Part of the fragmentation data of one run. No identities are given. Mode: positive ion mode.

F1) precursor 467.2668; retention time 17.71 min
83.0489:100 213.0874:9 229.0876:16 257.0829:34 265.1617:13 267.1369:8 275.0888:7 291.1445:7 293.1534:10 295.1328:30 329.1911:8 331.1599:7 347.2016:8 393.2019:11

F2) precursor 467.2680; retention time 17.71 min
83.0488:100 213.0898:6 229.0879:17 257.0795:36 258.0811:7 265.1565:9 267.1370:10 293.1497:9 295.1329:15 309.1472:10 313.1422:7 329.1847:6 375.1964:9 393.2120:13

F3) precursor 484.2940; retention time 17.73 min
83.0484:100 84.0531:10 125.0608:9 201.1643:9 229.0906:15 257.0823:34 293.1603:19 295.1315:25 309.1561:11 311.1665:18 329.1833:11 375.1915:14 393.2002:23 395.2325:8

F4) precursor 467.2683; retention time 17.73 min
83.0491:100 211.0745:8 229.0865:23 257.0798:43 258.0854:10 265.1578:8 291.1352:9 293.1518:17 295.1348:16 309.1425:9 329.1866:8 347.2055:7 375.1960:12 393.2039:15

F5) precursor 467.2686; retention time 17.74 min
83.0487:100 84.0519:9 229.0836:17 249.1299:7 257.0797:38 265.1535:9 291.1341:8 293.1543:10 295.1335:18 313.1402:6 331.1560:6 347.2023:6 375.1909:8 393.2043:16

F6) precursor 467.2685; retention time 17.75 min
83.0486:100 211.0739:11 229.0860:19 257.0821:36 265.1602:8 267.1371:10 293.1532:10 295.1317:25 309.1518:10 313.1524:7 329.1908:7 347.2037:8 375.1921:10 393.2044:11

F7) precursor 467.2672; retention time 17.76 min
83.0499:100 229.0865:22 247.1491:10 257.0816:33 258.0848:8 265.1610:9 267.1366:12 275.0894:8 291.1397:14 293.1501:16 295.1326:17 313.1614:8 375.1977:11 393.2028:18

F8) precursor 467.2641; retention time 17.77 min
83.0487:100 84.0516:11 211.0731:6 229.0867:25 235.1624:11 257.0786:43 265.1568:11 291.1389:10 293.1492:16 295.1355:17 309.1489:9 347.1999:9 375.1882:10 393.1997:17

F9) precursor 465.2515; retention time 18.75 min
81.0696:15 83.0480:100 84.0521:13 125.0581:10 137.1358:21 227.0711:31 255.0645:54 265.1208:23 273.0683:12 293.1156:15 307.1297:21 311.1190:20 345.1788:15 364.1825:10

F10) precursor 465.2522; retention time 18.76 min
81.0685:13 83.0483:100 84.0490:10 174.9996:12 227.0716:23 255.0663:52 265.1189:11 273.0752:15 293.1142:26 307.1317:32 308.1334:11 311.1302:20 329.1365:10 345.1818:13

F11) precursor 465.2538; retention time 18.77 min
83.0494:100 84.0520:10 109.0987:9 121.0994:10 137.1313:24 227.0733:26 255.0669:58 293.1160:17 307.1389:30 308.1376:10 311.1313:26 327.1764:9 345.1973:11 363.1872:10

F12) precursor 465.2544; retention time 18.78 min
81.0666:13 83.0490:100 121.0997:19 137.1335:15 209.0584:10 227.0723:17 255.0643:60 265.1278:11 273.0789:16 293.1150:17 307.1377:36 308.1288:10 311.1169:13 373.1759:18

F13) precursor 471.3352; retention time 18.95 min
81.0704:30 95.0858:71 107.0841:44 109.1005:47 119.0844:26 133.0993:69 179.1064:32 189.1635:80 199.1477:44 201.1641:37 217.1561:62 218.1595:30 219.1767:29 235.1660:100

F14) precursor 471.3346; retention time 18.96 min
81.0706:24 95.0850:67 107.0854:23 109.1019:44 119.0847:20 133.1015:46 161.1339:18 179.1093:19 189.1646:69 199.1480:28 201.1650:32 217.1575:70 235.1696:100 236.1724:21

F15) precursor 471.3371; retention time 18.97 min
81.0672:48 95.0847:90 107.0846:26 109.1001:65 133.1004:86 135.1160:27 147.1176:24 179.1076:31 189.1631:78 199.1453:35 201.1609:49 217.1570:69 219.1748:30 235.1670:100

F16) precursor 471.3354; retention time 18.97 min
81.0705:25 95.0847:100 107.0840:21 109.1006:56 121.1016:25 133.0992:64 135.1166:28 179.1096:36 189.1637:81 199.1482:38 201.1654:28 217.1594:69 219.1711:27 235.1694:94

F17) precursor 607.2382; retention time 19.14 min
177.1156:52 273.1330:46 547.2319:100 579.2524:43

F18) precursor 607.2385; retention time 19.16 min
321.2549:84 547.2305:98 579.2535:100

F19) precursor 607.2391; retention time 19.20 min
547.2155:100

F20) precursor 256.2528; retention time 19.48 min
57.0662:10 69.0713:19 71.0843:14 74.0606:18 88.0750:100 102.0913:53 116.1065:14

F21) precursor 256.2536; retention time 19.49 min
69.0674:20 71.0539:19 71.0831:12 72.0798:15 74.0593:45 81.0663:15 82.0724:14 83.0850:18 88.0757:100 97.0959:13 102.0930:66 116.1076:22

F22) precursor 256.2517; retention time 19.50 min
69.0722:12 71.0487:16 71.0845:23 74.0595:39 81.0730:15 83.0845:18 88.0759:100 95.0830:12 102.0897:62 114.0890:14 116.1091:37

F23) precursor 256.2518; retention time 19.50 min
74.0584:27 81.0704:26 83.0843:27 85.0990:15 86.0597:13 88.0766:100 102.0904:85 114.0886:19 116.1046:24 172.1727:16

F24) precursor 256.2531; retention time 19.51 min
71.0478:10 71.0844:20 74.0608:17 83.0872:15 85.0970:19 86.0987:10 88.0752:100 93.0685:12 102.0900:78 116.1041:26 121.1294:11

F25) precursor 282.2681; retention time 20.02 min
69.0693:100 71.0858:23 81.0699:30 83.0852:100 86.0613:24 93.0714:22 95.0827:30 97.0647:19 97.1006:73 100.0763:43 107.0852:20 109.1006:20 111.0816:28 121.1009:33

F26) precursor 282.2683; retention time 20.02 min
69.0704:100 71.0856:29 81.0695:23 83.0849:77 85.1008:19 86.0615:19 93.0706:22 95.0862:31 97.0642:20 97.1011:71 100.0754:36 109.1023:20 111.1176:22 114.0895:22

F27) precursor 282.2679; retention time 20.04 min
69.0701:96 71.0851:40 81.0688:37 83.0860:100 93.0690:27 95.0864:28 97.0645:36 97.1014:78 100.0746:48 107.0854:27 111.0787:22 114.0910:39 121.1026:29 135.1174:30

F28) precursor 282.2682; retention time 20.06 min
69.0699:78 71.0847:34 81.0697:40 83.0856:100 93.0696:31 95.0846:24 97.0655:23 97.1013:52 100.0754:28 107.0851:26 109.1017:25 111.0810:23 121.1006:20 135.1142:22

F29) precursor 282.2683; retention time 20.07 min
67.0544:23 69.0695:89 71.0861:24 81.0705:25 83.0848:100 86.0602:24 95.0853:33 97.0646:23 97.1001:64 100.0754:35 107.0837:23 111.0797:23 111.1171:23 114.0920:22

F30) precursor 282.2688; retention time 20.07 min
69.0699:78 71.0861:27 81.0698:30 83.0850:100 93.0709:26 95.0858:35 97.0639:31 97.1014:66 100.0744:35 109.0982:19 111.0804:22 111.1160:26 114.0923:29 135.1174:17

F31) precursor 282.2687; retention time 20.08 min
69.0697:100 71.0855:31 81.0714:32 83.0853:89 86.0585:22 93.0689:42 95.0850:36 97.0651:25 97.1021:71 100.0768:21 111.0791:27 111.1170:20 114.0909:34 135.1155:23

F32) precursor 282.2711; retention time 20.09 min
69.0702:74 71.0837:23 79.0562:17 81.0696:25 83.0860:100 86.0599:18 93.0688:21 95.0870:26 97.0644:33 97.1023:73 100.0749:31 111.0794:23 111.1155:35 114.0909:28

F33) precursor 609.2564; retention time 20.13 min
488.5748:53 591.2554:100 592.2866:63

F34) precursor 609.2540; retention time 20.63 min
591.2620:100 592.2911:25

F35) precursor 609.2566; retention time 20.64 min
83.0459:4 201.1847:5 205.1558:4 591.2553:20 591.3436:6 592.2547:11 609.2634:100

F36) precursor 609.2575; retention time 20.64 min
466.2089:18 559.2246:35 591.2625:100 592.2654:22 592.3317:23 593.2598:20 607.1948:19

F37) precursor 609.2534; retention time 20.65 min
238.1714:17 272.8061:17 477.2292:17 538.2224:18 591.2563:100 592.2461:54 592.3083:33

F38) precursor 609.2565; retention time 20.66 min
93.0904:1 403.6577:1 531.2562:1 533.2940:1 591.2470:14 592.2568:6 593.2594:1 609.2650:100

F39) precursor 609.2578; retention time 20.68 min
531.2501:12 532.2405:11 533.2365:10 548.2599:8 549.2457:10 550.2568:11 559.2737:14 591.2509:100 591.6078:8 592.2610:40 593.2946:14 607.3156:9

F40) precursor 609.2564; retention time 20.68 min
511.9726:9 531.2283:17 549.2564:8 581.2614:9 591.2556:100 592.2657:38 592.3508:15

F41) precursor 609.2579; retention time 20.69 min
81.0818:1 525.5564:1 531.2258:3 532.2462:1 550.2427:2 559.2419:1 591.2548:10 591.4804:1 592.2534:5 592.3199:3 593.2505:1 609.2658:100

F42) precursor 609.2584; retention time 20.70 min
487.1671:11 503.2443:9 531.2494:17 532.2397:10 559.2336:15 560.2411:13 578.2250:11 591.2510:100 592.2657:40 593.2624:14

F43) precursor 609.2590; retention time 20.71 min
531.2439:2 549.2233:1 550.2625:1 559.2291:1 577.2607:2 591.2614:12 592.2535:5 593.4612:1 609.2653:100

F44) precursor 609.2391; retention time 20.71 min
95.0481:15 509.2697:14 559.2108:16 591.2729:100 592.2469:36 592.3326:30

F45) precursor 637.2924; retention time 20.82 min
337.0187:11 347.1496:7 525.1732:10 526.1917:9 581.2368:100 581.3940:14 582.2329:41

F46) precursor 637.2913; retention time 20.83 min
337.0169:8 393.0811:14 525.1757:15 526.1833:7 581.2464:100 582.2488:53 583.2777:9 621.8152:6

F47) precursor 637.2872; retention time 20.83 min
372.7024:4 393.0730:10 469.1187:4 525.1874:10 581.2405:100 582.2393:34 583.2552:4

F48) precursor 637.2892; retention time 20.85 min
337.0215:4 393.0862:6 525.1880:10 581.2368:79 582.2355:31 583.2692:7 637.2985:100

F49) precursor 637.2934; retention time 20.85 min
393.0709:6 525.1808:12 581.2367:100 582.2510:31 583.2536:5 637.3012:100

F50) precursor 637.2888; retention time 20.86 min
393.0930:12 525.1793:12 526.1765:6 581.2399:100 582.2519:34 583.2578:5

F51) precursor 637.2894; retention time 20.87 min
337.0326:4 365.1222:4 393.0860:7 525.1802:6 581.2393:86 582.2324:30 582.3901:4 583.2397:5 637.2987:100

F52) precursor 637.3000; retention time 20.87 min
163.0976:4 219.1396:5 225.1574:4 337.0432:9 393.0946:8 525.1671:8 581.2370:91 582.2411:34 582.4106:5 583.2540:7 637.2955:100

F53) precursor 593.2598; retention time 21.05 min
134.0674:39 530.3730:43 533.2649:54 591.2496:100

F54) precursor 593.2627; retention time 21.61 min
423.3400:53 533.2433:100 534.2610:89

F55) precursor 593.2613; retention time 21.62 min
533.2542:6 534.2709:4 593.2696:100

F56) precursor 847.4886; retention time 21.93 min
435.2507:94 436.2752:20 624.4152:15 819.4077:18 819.5360:100 819.6937:20 820.5150:48 821.5009:20 821.6097:18

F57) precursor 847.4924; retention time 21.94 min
435.2450:97 436.2478:22 819.5034:100 820.5008:33 821.5043:24

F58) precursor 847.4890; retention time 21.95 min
435.2551:89 436.2450:14 810.5314:14 819.5123:100 819.6433:31 820.5086:88 821.5131:12

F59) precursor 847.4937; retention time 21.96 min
435.2498:85 436.2591:27 819.5157:100 819.6666:50 820.5127:71 821.4985:21

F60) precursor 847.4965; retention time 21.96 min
247.2207:4 397.3648:3 435.2525:20 436.2575:7 819.5121:26 819.6851:4 820.5167:12 833.0823:3 847.5013:100

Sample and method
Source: Eremophila tietkensii
Instrument: micrOTOF-Q II
Preparation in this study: Leaf material extracted (weight normalised), 50% acetonitrile extract, LC-MS/MS on micrOTOF-Q II, used for feature-based molecular networking.
Sample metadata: material: leaf extract; setting: eremean; phylogenetic clade: h11
Project: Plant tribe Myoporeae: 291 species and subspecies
